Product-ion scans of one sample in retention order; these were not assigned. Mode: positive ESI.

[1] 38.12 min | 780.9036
167.0340,"29"
175.1330,"11"
249.0419,"11"
263.0576,"17"
291.0887,"13"
311.1659,"21"
319.0109,"40"
321.0065,"18"
326.9799,"11"
329.1772,"100"
330.1802,"42"
337.0214,"10"
344.9904,"32"
346.9861,"16"
347.1877,"35"
348.1912,"15"
457.1155,"20"
459.1115,"10"
477.1933,"41"
478.1964,"26"
569.2413,"14"
590.3220,"10"

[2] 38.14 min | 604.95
149.0233,"26"
157.1225,"13"
175.1328,"28"
222.9912,"17"
227.0131,"12"
233.1744,"7"
241.0018,"23"
309.1365,"4"
317.1037,"5"
335.1161,"39"
336.1189,"7"
353.1267,"100"
354.1299,"19"
357.0174,"5"
371.0071,"12"
371.1381,"7"
447.2421,"5"
465.2520,"7"
483.1324,"12"
484.1317,"4"
577.3769,"6"
595.2587,"9"

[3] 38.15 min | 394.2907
57.0708,"12"
71.0863,"14"
72.0896,"4"
149.0234,"100"
150.0267,"55"
151.0282,"7"

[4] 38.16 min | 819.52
175.1330,"44"
193.9661,"95"
211.9766,"100"
226.0078,"28"
242.0025,"54"
244.0180,"16"
262.1017,"19"
269.9971,"26"
285.9915,"29"
288.0078,"18"
288.0800,"22"
305.0821,"18"
306.0905,"47"
319.0115,"26"
323.0938,"49"
324.1004,"47"
329.1768,"37"
338.1328,"31"
344.9906,"20"
418.2161,"26"
429.2607,"32"
477.1925,"20"

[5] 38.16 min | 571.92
163.1331,"7"
167.0344,"7"
175.1330,"32"
176.1362,"3"
182.1905,"100"
183.1939,"11"
227.2007,"20"
228.2033,"5"
233.1743,"11"
301.1405,"4"
312.2981,"4"
368.3522,"9"
369.3561,"17"
370.3581,"5"
413.2660,"16"
439.3935,"3"
514.4274,"7"
569.3956,"15"
570.3983,"12"

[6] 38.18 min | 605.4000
149.0233,"25"
157.1223,"8"
175.1329,"21"
183.0240,"5"
195.0123,"5"
197.0120,"5"
222.9913,"19"
227.0130,"32"
233.1741,"7"
241.0017,"22"
335.1160,"42"
336.1190,"8"
353.1268,"100"
354.1301,"20"
357.0186,"13"
371.0074,"13"
371.1367,"7"
447.2388,"6"
465.2531,"8"
483.1342,"15"
577.3763,"7"
595.2551,"6"

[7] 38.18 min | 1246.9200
175.1329,"100"
207.0654,"30"
233.1740,"46"
329.1763,"29"
546.2224,"14"
564.2273,"16"
621.4155,"13"
673.3394,"14"
679.4588,"17"
729.3923,"42"
737.5011,"34"
785.4584,"27"
795.5399,"29"
853.5900,"56"
911.6287,"48"
912.6317,"14"
969.6631,"46"
1027.7090,"56"
1085.7507,"41"
1086.7572,"16"
1143.7881,"56"
1201.8384,"27"

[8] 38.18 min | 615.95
149.0233,"73"
196.9740,"31"
235.0263,"35"
249.0428,"33"
257.0107,"28"
263.0574,"61"
289.0885,"23"
291.0894,"32"
301.0001,"26"
307.0994,"51"
317.0107,"41"
319.0110,"100"
320.0127,"24"
321.0056,"41"
324.9781,"29"
326.9795,"37"
337.0210,"31"
342.9898,"61"
344.9905,"87"
346.9852,"39"
351.0888,"33"
457.1165,"26"

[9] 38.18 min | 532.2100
115.0757,"5"
117.0913,"7"
144.1747,"100"
149.0234,"6"
235.9771,"40"
236.9790,"7"
253.9876,"36"
254.9893,"7"
268.9586,"3"
281.9832,"6"
301.1420,"3"
307.9616,"10"
413.2658,"7"

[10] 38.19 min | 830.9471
175.1329,"42"
193.9660,"38"
211.9766,"50"
221.9607,"38"
226.0079,"9"
233.1746,"24"
239.9710,"28"
242.0021,"18"
248.9480,"12"
266.9583,"100"
267.9604,"16"
269.9968,"13"
285.9916,"15"
288.0801,"12"
306.0912,"17"
323.0939,"12"
324.1015,"24"
338.1321,"10"
379.0837,"49"
380.0838,"10"
491.2085,"38"
492.2097,"12"

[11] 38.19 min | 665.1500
149.0234,"100"
150.0267,"7"
157.1226,"11"
167.0343,"9"
167.0553,"9"
175.1328,"20"
211.9765,"6"
225.0434,"10"
233.1745,"7"
236.8785,"9"
239.0947,"9"
252.8722,"8"
254.8875,"10"
274.2738,"7"
285.0092,"19"
299.0611,"12"
326.0070,"7"
342.9949,"8"
355.0690,"7"
359.0282,"58"
382.8771,"7"
383.8869,"24"

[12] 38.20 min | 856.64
199.1694,"71"
207.0651,"58"
211.9771,"31"
227.2005,"100"
233.1747,"95"
235.9774,"24"
255.2319,"43"
271.9432,"65"
273.9318,"25"
289.9542,"43"
315.9335,"29"
329.1775,"26"
447.2913,"26"
468.3844,"95"
505.3359,"25"
563.3804,"26"
621.4207,"35"
679.4618,"30"
737.5013,"24"
795.5453,"35"
853.5866,"35"
854.5830,"29"

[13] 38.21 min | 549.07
149.0235,"7"
165.9711,"11"
181.9660,"13"
193.9661,"7"
208.0182,"6"
211.9765,"14"
221.9608,"100"
222.9644,"9"
232.0184,"5"
236.0120,"6"
239.9714,"64"
240.9746,"6"
246.0334,"8"
248.9479,"15"
264.0432,"5"
265.9497,"8"
266.9584,"70"
267.9611,"7"
283.9612,"12"
288.0802,"15"
306.0906,"5"
309.2787,"5"

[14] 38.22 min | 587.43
133.0864,"7"
149.0235,"100"
157.1223,"45"
173.0722,"9"
175.1328,"82"
179.0636,"24"
193.9664,"7"
211.9768,"25"
227.2001,"24"
228.2044,"17"
233.1744,"19"
264.0645,"8"
285.9489,"19"
319.0103,"16"
321.0072,"18"
324.1013,"9"
344.9894,"8"
346.9854,"16"
362.1392,"16"
413.2644,"14"
459.1108,"6"
585.4808,"35"

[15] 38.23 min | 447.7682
71.0863,"100"
72.0896,"7"
73.0475,"8"
91.0580,"5"
105.0338,"16"
149.0233,"22"
165.9709,"9"
193.9657,"36"
207.0653,"9"
211.9765,"49"
212.9807,"6"
226.0072,"7"
242.0020,"13"
244.0181,"5"
246.0336,"4"
269.9964,"6"
285.9910,"5"
288.0804,"10"
306.0901,"5"
323.0926,"8"
324.1006,"4"
338.1313,"6"

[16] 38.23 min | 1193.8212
149.0233,"76"
150.0267,"25"
151.0283,"6"
167.0339,"9"
171.0052,"10"
189.0158,"13"
301.1407,"44"
302.1438,"8"
413.2659,"100"
414.2693,"26"

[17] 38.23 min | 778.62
167.0339,"14"
211.9763,"5"
263.0575,"5"
310.1579,"6"
311.1659,"23"
312.1690,"6"
319.0106,"10"
327.1883,"4"
329.1770,"100"
330.1798,"21"
344.9901,"9"
347.1876,"35"
348.1905,"8"
433.2032,"10"
437.1042,"5"
457.1151,"7"
459.1834,"5"
477.1931,"50"
478.1961,"16"
569.2410,"4"
589.3184,"13"
590.3202,"5"

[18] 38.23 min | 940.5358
71.0863,"26"
105.0339,"24"
140.0818,"32"
149.0233,"31"
165.9711,"14"
181.9660,"17"
183.9816,"12"
193.9660,"9"
199.9767,"16"
208.0181,"9"
211.9765,"26"
221.9608,"93"
222.9647,"11"
239.9713,"100"
240.9745,"10"
246.0334,"10"
248.9475,"12"
253.9505,"9"
266.9583,"86"
283.9610,"17"
288.0803,"17"
550.4368,"13"

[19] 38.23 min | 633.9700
149.0234,"39"
157.1219,"18"
171.1378,"29"
175.1328,"49"
193.9659,"45"
211.9764,"59"
221.9611,"26"
227.2004,"37"
233.1744,"17"
239.9712,"23"
242.0019,"20"
266.9582,"100"
269.9963,"12"
285.9920,"12"
288.0081,"10"
288.0806,"12"
306.0901,"17"
323.0927,"16"
324.1018,"18"
338.1325,"15"
379.0822,"47"
491.2098,"23"

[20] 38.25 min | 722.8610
157.1223,"3"
171.1379,"11"
175.1329,"7"
199.1692,"80"
200.1726,"6"
227.2004,"100"
228.2037,"10"
329.1769,"6"
477.1931,"4"

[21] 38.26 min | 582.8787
87.0447,"3"
105.0339,"10"
149.0233,"100"
150.0267,"10"
167.0340,"6"
211.9760,"4"
227.2005,"11"
307.0982,"3"
311.1654,"7"
319.0110,"3"
329.1770,"40"
330.1800,"10"
341.9924,"3"
342.9902,"4"
347.1875,"19"
348.1889,"4"
477.1929,"8"
478.1963,"3"

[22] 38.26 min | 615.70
149.0232,"80"
196.9746,"28"
235.0263,"29"
238.9632,"29"
249.0416,"28"
257.0106,"27"
263.0570,"61"
291.0884,"35"
301.0014,"29"
307.0990,"51"
317.0105,"50"
319.0113,"100"
321.0065,"46"
324.9788,"40"
326.9786,"35"
337.0218,"38"
341.9919,"28"
342.9904,"70"
344.9899,"86"
346.9842,"35"
351.0907,"32"
457.1161,"36"

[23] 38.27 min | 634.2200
149.0233,"30"
157.1223,"15"
171.1378,"24"
175.1329,"40"
193.9659,"40"
211.9765,"57"
221.9609,"25"
226.0078,"10"
227.2003,"34"
233.1747,"14"
239.9706,"20"
242.0022,"19"
266.9583,"100"
269.9966,"13"
284.9682,"9"
285.9912,"15"
306.0903,"16"
323.0935,"14"
324.1007,"19"
338.1321,"18"
379.0835,"42"
491.2082,"20"

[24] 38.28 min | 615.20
149.0234,"80"
196.9743,"36"
235.0259,"33"
249.0431,"33"
257.0102,"26"
263.0577,"54"
289.0889,"35"
291.0887,"33"
307.0988,"61"
316.0142,"28"
317.0105,"55"
319.0110,"100"
321.0061,"43"
324.9789,"43"
326.9796,"41"
341.9927,"43"
342.9895,"82"
344.9902,"90"
346.9857,"44"
351.0885,"46"
437.1036,"40"
457.1158,"34"

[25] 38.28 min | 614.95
149.0233,"75"
196.9744,"28"
235.0263,"31"
249.0423,"32"
263.0576,"55"
289.0889,"36"
291.0887,"26"
306.1023,"27"
307.0989,"61"
317.0117,"58"
319.0109,"100"
321.0068,"42"
324.9786,"42"
326.9796,"35"
337.0203,"28"
341.9935,"47"
342.9902,"76"
344.9896,"70"
346.9850,"40"
351.0894,"40"
437.1043,"46"
457.1135,"37"

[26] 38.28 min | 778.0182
111.0444,"13"
129.0548,"24"
147.0652,"8"
149.0234,"100"
150.0267,"8"
167.0338,"9"
311.1658,"8"
319.0106,"5"
329.1770,"40"
330.1800,"10"
344.9898,"3"
347.1876,"15"
348.1908,"3"
433.2028,"3"
477.1932,"15"
478.1957,"5"

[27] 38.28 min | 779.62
167.0339,"28"
249.0422,"7"
263.0576,"10"
291.0882,"8"
310.1583,"6"
311.1659,"23"
319.0103,"19"
321.0062,"8"
326.9798,"7"
329.1771,"100"
330.1798,"24"
342.9897,"7"
344.9898,"17"
347.1875,"41"
348.1912,"7"
433.2036,"8"
457.1165,"10"
459.1824,"6"
477.1933,"55"
478.1954,"16"
569.2422,"9"
589.3176,"13"

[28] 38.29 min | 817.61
175.1327,"16"
193.9661,"84"
211.9766,"100"
226.0075,"19"
242.0022,"45"
262.1012,"18"
269.9967,"27"
285.9917,"35"
288.0081,"19"
288.0797,"22"
305.0824,"19"
306.0907,"50"
307.0959,"14"
319.0105,"20"
323.0938,"49"
324.1008,"52"
338.1325,"39"
344.9897,"20"
351.0888,"16"
382.1210,"14"
418.2164,"32"
429.2609,"16"

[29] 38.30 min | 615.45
149.0234,"72"
196.9744,"24"
238.9637,"25"
249.0434,"28"
263.0579,"49"
289.0875,"25"
291.0887,"29"
307.0987,"59"
317.0106,"46"
319.0108,"100"
320.0126,"24"
321.0066,"45"
324.9798,"39"
326.9800,"37"
337.0208,"30"
341.9927,"27"
342.9908,"80"
344.9898,"75"
346.9858,"39"
351.0890,"30"
437.1063,"32"
457.1157,"32"

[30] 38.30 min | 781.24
167.0339,"50"
175.1332,"14"
263.0576,"22"
291.0888,"17"
311.1656,"19"
319.0110,"41"
321.0066,"21"
326.9798,"13"
329.1770,"81"
330.1799,"37"
337.0217,"13"
344.9903,"35"
346.9855,"18"
347.1874,"32"
348.1909,"13"
393.2971,"100"
413.2660,"45"
457.1149,"24"
459.1114,"12"
477.1933,"32"
478.1964,"24"
569.2412,"16"

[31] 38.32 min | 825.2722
173.1174,"6"
175.1330,"100"
176.1361,"9"
227.0131,"15"
233.1747,"41"
234.1781,"6"
249.9564,"8"
251.1852,"5"
266.9584,"5"
291.2168,"8"
299.0610,"5"
307.0993,"6"
309.2273,"6"
317.0115,"8"
329.1762,"11"
342.9908,"11"
351.0881,"7"
357.0190,"16"
367.2686,"5"
433.1508,"9"
477.1967,"9"
737.4995,"5"

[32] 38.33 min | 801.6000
167.0339,"77"
168.0372,"14"
301.1408,"33"
413.2661,"100"
612.6495,"3"

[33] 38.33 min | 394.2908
57.0708,"12"
71.0863,"15"
72.0897,"4"
149.0234,"100"
150.0268,"59"
151.0283,"7"

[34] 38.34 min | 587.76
133.0862,"8"
149.0233,"97"
150.0273,"8"
157.1221,"48"
173.0714,"8"
175.1330,"100"
179.0637,"32"
193.9652,"15"
211.9766,"27"
227.2007,"25"
228.2035,"14"
233.1745,"34"
264.0652,"6"
290.0951,"5"
321.0050,"16"
324.1011,"7"
338.1329,"5"
343.1938,"7"
346.9859,"15"
362.1391,"8"
413.2656,"22"
585.4816,"39"

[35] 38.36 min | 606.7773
149.0234,"39"
157.1222,"11"
171.1379,"15"
175.1330,"24"
183.0237,"7"
222.9913,"12"
227.0131,"48"
227.2005,"24"
229.0087,"100"
230.0115,"7"
233.1748,"7"
241.0017,"17"
266.9587,"12"
309.2780,"7"
335.1160,"29"
336.1201,"7"
353.1269,"64"
354.1304,"12"
357.0186,"20"
359.0137,"29"
371.0077,"8"
483.1314,"9"

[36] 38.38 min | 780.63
167.0340,"83"
235.0255,"12"
241.1793,"13"
249.0416,"12"
263.0572,"20"
291.0873,"14"
307.0984,"8"
311.1649,"30"
319.0105,"32"
321.0062,"19"
329.1771,"100"
330.1794,"33"
337.0199,"14"
344.9902,"36"
346.9861,"12"
347.1881,"53"
348.1908,"16"
457.1174,"13"
459.1129,"12"
477.1934,"56"
478.1975,"24"
569.2396,"14"

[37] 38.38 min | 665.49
149.0234,"100"
150.0268,"9"
157.1226,"15"
167.0341,"10"
167.0554,"14"
168.0690,"9"
175.1330,"31"
225.0430,"14"
233.1746,"9"
236.8781,"9"
239.0946,"11"
252.8725,"10"
254.8883,"9"
266.9579,"10"
285.0093,"23"
299.0614,"15"
309.2788,"23"
326.0104,"9"
342.9958,"12"
355.0704,"10"
359.0283,"77"
383.8860,"24"

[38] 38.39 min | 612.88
149.0234,"68"
249.0424,"33"
263.0573,"51"
289.0887,"32"
291.0885,"34"
306.1020,"35"
307.0992,"63"
316.0134,"55"
317.0111,"64"
319.0106,"87"
324.1122,"30"
324.9795,"53"
326.9791,"35"
337.0209,"29"
341.9929,"89"
342.9903,"100"
344.9903,"69"
350.0909,"37"
351.0894,"41"
436.1086,"27"
437.1053,"51"
457.1142,"34"

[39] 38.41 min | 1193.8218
149.0234,"53"
150.0267,"17"
151.0283,"4"
167.0340,"6"
171.0053,"9"
189.0159,"13"
301.1409,"46"
302.1443,"8"
413.2661,"100"
414.2694,"26"

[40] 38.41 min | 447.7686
71.0863,"100"
72.0897,"5"
73.0476,"6"
105.0339,"14"
149.0235,"17"
165.9714,"7"
193.9659,"37"
207.0653,"10"
211.9766,"52"
212.9804,"6"
226.0081,"7"
242.0025,"13"
244.0176,"6"
269.9968,"8"
285.9913,"5"
288.0808,"8"
306.0922,"5"
323.0939,"7"
324.1013,"5"
338.1325,"6"
417.1550,"5"
418.1570,"5"

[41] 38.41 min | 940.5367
71.0863,"27"
105.0338,"24"
140.0819,"26"
149.0233,"30"
165.9712,"15"
181.9660,"19"
183.9819,"13"
199.9766,"15"
208.0181,"9"
211.9766,"23"
221.9609,"96"
222.9645,"12"
239.9714,"100"
240.9743,"11"
246.0334,"10"
248.9476,"12"
253.9508,"8"
266.9584,"87"
267.9613,"9"
283.9610,"17"
288.0803,"17"
550.4371,"11"

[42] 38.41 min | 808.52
149.0234,"67"
211.9884,"20"
263.0576,"19"
289.0886,"23"
306.1022,"49"
307.1001,"40"
316.0137,"65"
317.0119,"41"
319.0110,"41"
323.9824,"34"
324.1125,"25"
324.9800,"34"
334.0243,"20"
341.9930,"100"
342.9914,"64"
344.9903,"32"
350.0918,"43"
351.0898,"30"
414.2695,"24"
415.2724,"22"
436.1077,"32"
437.1060,"36"

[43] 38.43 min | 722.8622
150.0267,"4"
157.1222,"3"
167.0341,"4"
171.1380,"26"
175.1330,"6"
199.1693,"74"
200.1726,"6"
227.2005,"100"
228.2039,"11"
329.1770,"6"
342.9893,"3"
477.1935,"3"

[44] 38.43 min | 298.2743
55.0551,"28"
57.0707,"72"
67.0550,"33"
69.0707,"100"
71.0863,"62"
81.0705,"81"
83.0862,"96"
85.1018,"31"
89.0604,"25"
93.0705,"22"
95.0861,"95"
97.0654,"19"
97.1017,"87"
100.0762,"19"
107.0860,"26"
109.1015,"60"
111.0809,"20"
111.1172,"35"
121.1015,"36"
123.1172,"30"
135.1169,"30"
149.1326,"21"

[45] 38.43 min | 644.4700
149.0234,"21"
165.9711,"21"
175.1329,"12"
193.9661,"85"
194.9687,"12"
211.9766,"100"
212.9802,"13"
226.0079,"14"
242.0024,"32"
244.0184,"12"
246.0335,"10"
255.9634,"11"
262.1017,"15"
269.9971,"23"
285.9916,"20"
288.0080,"13"
288.0801,"19"
306.0906,"31"
323.0935,"28"
324.1004,"35"
338.1330,"26"
382.1228,"10"

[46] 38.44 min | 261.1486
57.0708,"16"
71.0863,"17"
101.0602,"4"
111.0444,"4"
121.0287,"5"
149.0234,"100"
150.0267,"10"

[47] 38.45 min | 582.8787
105.0340,"12"
149.0234,"100"
150.0269,"8"
167.0340,"7"
211.9754,"4"
227.2008,"5"
238.9644,"3"
307.0994,"5"
311.1658,"8"
317.0116,"4"
319.0121,"3"
329.1772,"42"
330.1801,"9"
342.9900,"8"
344.9907,"4"
347.1877,"21"
348.1912,"3"
477.1933,"7"

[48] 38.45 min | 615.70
149.0234,"80"
196.9747,"27"
235.0264,"30"
247.0257,"26"
249.0424,"29"
257.0111,"29"
263.0575,"63"
289.0883,"36"
291.0887,"28"
307.0990,"47"
317.0105,"53"
319.0113,"100"
321.0057,"50"
324.9799,"40"
326.9798,"34"
337.0230,"27"
342.9901,"73"
344.9902,"82"
346.9866,"37"
351.0903,"31"
437.1045,"31"
457.1151,"27"

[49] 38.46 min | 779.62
167.0340,"100"
168.0369,"6"
241.1790,"15"
259.1900,"13"
263.0573,"5"
291.0894,"6"
311.1646,"27"
317.0115,"6"
319.0112,"14"
329.1401,"5"
329.1771,"89"
330.1791,"18"
337.0195,"5"
342.9899,"5"
344.9910,"19"
346.9853,"6"
347.1875,"37"
348.1906,"11"
457.1150,"10"
477.1936,"47"
478.1948,"13"
479.1962,"5"

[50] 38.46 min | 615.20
149.0233,"87"
196.9745,"28"
235.0259,"31"
249.0438,"26"
263.0571,"62"
267.0535,"27"
289.0890,"30"
291.0882,"33"
307.0994,"66"
317.0112,"54"
319.0111,"100"
321.0065,"39"
324.9782,"45"
326.9801,"31"
337.0225,"31"
341.9930,"48"
342.9901,"77"
344.9900,"91"
346.9851,"42"
351.0900,"26"
437.1057,"38"
457.1144,"27"

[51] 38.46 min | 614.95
149.0233,"79"
235.0263,"37"
249.0424,"40"
257.0104,"30"
263.0570,"50"
291.0891,"42"
306.1011,"28"
307.0996,"62"
316.0137,"28"
317.0113,"63"
319.0109,"100"
321.0068,"38"
324.9782,"39"
326.9802,"37"
337.0204,"35"
341.9921,"42"
342.9906,"93"
344.9897,"83"
346.9845,"42"
351.0885,"41"
437.1041,"44"
457.1143,"35"

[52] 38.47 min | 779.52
167.0340,"100"
168.0374,"11"
241.1797,"17"
249.0410,"6"
259.1897,"15"
263.0578,"14"
291.0884,"6"
311.1657,"27"
319.0116,"19"
321.0057,"6"
329.1769,"96"
330.1797,"22"
344.9900,"20"
346.9850,"7"
347.1870,"34"
433.2025,"13"
437.1049,"6"
457.1183,"12"
477.1928,"55"
478.1956,"14"
569.2416,"12"
589.3165,"11"

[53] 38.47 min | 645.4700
149.0233,"39"
165.9708,"19"
175.1328,"18"
193.9661,"79"
193.9936,"11"
194.9700,"11"
211.9766,"100"
212.9805,"19"
226.0067,"13"
242.0022,"25"
255.9659,"12"
262.1010,"15"
269.9965,"27"
285.9923,"25"
288.0798,"20"
304.0009,"10"
305.0831,"14"
306.0899,"28"
323.0930,"32"
324.1001,"26"
325.1049,"10"
338.1321,"17"

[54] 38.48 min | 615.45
149.0234,"75"
235.0268,"32"
238.9636,"28"
249.0420,"40"
263.0575,"49"
289.0887,"29"
291.0891,"29"
301.0006,"27"
307.0996,"49"
317.0106,"49"
319.0108,"100"
321.0067,"50"
324.9784,"38"
326.9790,"38"
337.0205,"35"
341.9928,"29"
342.9904,"75"
344.9901,"80"
346.9840,"34"
351.0887,"40"
437.1048,"37"
457.1137,"27"

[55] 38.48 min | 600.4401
175.1329,"100"
176.1362,"6"
187.0236,"8"
217.9984,"12"
229.0084,"13"
233.1744,"40"
271.9423,"12"
273.9318,"6"
311.0392,"8"
316.0136,"6"
329.0487,"7"
330.1227,"19"
331.0500,"22"
341.9898,"6"
348.1321,"6"
357.0280,"13"
413.2665,"6"
441.1748,"13"
442.1776,"14"
442.2450,"6"
443.1751,"7"
469.1517,"6"

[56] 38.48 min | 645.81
149.0233,"39"
157.1223,"10"
165.9711,"16"
175.1329,"21"
193.9661,"61"
194.9694,"11"
211.9766,"100"
212.9798,"22"
226.0081,"10"
242.0023,"24"
244.0187,"10"
262.1018,"9"
269.9966,"18"
285.9919,"15"
288.0084,"9"
288.0803,"16"
306.0903,"22"
307.0951,"10"
323.0937,"25"
324.1004,"31"
325.1038,"10"
338.1324,"14"

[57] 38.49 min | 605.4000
149.0233,"40"
157.1225,"14"
175.1329,"34"
217.9983,"9"
218.9947,"9"
222.9912,"18"
227.0128,"33"
233.1750,"9"
241.0017,"20"
307.0996,"8"
319.0096,"13"
331.1209,"10"
335.1162,"43"
342.9897,"12"
344.9896,"14"
353.1269,"100"
354.1304,"17"
357.0181,"12"
371.0087,"11"
465.2532,"10"
483.1310,"11"
595.2535,"8"

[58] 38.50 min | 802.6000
167.0338,"10"
168.0370,"4"
189.0157,"6"
301.1406,"25"
302.1435,"4"
413.2658,"100"
414.2692,"19"

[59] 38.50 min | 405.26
109.1015,"12"
127.1118,"17"
128.1435,"5"
149.0233,"100"
150.0267,"4"
165.0181,"7"
167.0338,"4"

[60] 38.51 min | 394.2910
57.0707,"11"
71.0863,"14"
72.0896,"5"
149.0234,"100"
150.0267,"56"
151.0285,"7"

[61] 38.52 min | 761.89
157.1225,"6"
167.0339,"9"
175.1330,"15"
193.9658,"14"
211.9766,"24"
227.0127,"6"
227.1997,"7"
242.0017,"8"
262.1011,"6"
285.9897,"8"
288.0061,"5"
306.0909,"11"
307.0967,"6"
323.0938,"14"
324.1002,"11"
329.1768,"6"
338.1320,"7"
351.0877,"6"
354.3365,"11"
393.2973,"100"
418.2165,"7"
465.2441,"14"

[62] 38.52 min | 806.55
171.0052,"4"
189.0157,"10"
301.1408,"38"
302.1441,"19"
306.1023,"5"
316.0133,"7"
317.0093,"4"
323.9820,"4"
324.1121,"4"
324.9787,"4"
334.0242,"3"
341.9925,"10"
342.9905,"6"
350.0907,"5"
351.0902,"3"
413.2660,"100"
414.2692,"95"
415.2722,"19"
416.2755,"4"
436.1102,"4"
437.1029,"5"
678.3636,"3"

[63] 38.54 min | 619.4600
175.1331,"68"
193.9662,"79"
209.9807,"11"
211.9769,"100"
226.0070,"10"
228.2320,"22"
233.1746,"29"
242.0027,"40"
244.0179,"10"
262.1011,"21"
269.9977,"28"
285.9912,"28"
288.0071,"20"
305.0815,"10"
306.0916,"42"
323.0942,"45"
324.1003,"41"
338.1322,"45"
351.0885,"13"
366.1265,"13"
416.2055,"11"
418.2146,"39"

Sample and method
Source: Theonella swinhoei
MS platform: Q Exactive
Material: whole sponge
Strain: yellow chemotype
Project: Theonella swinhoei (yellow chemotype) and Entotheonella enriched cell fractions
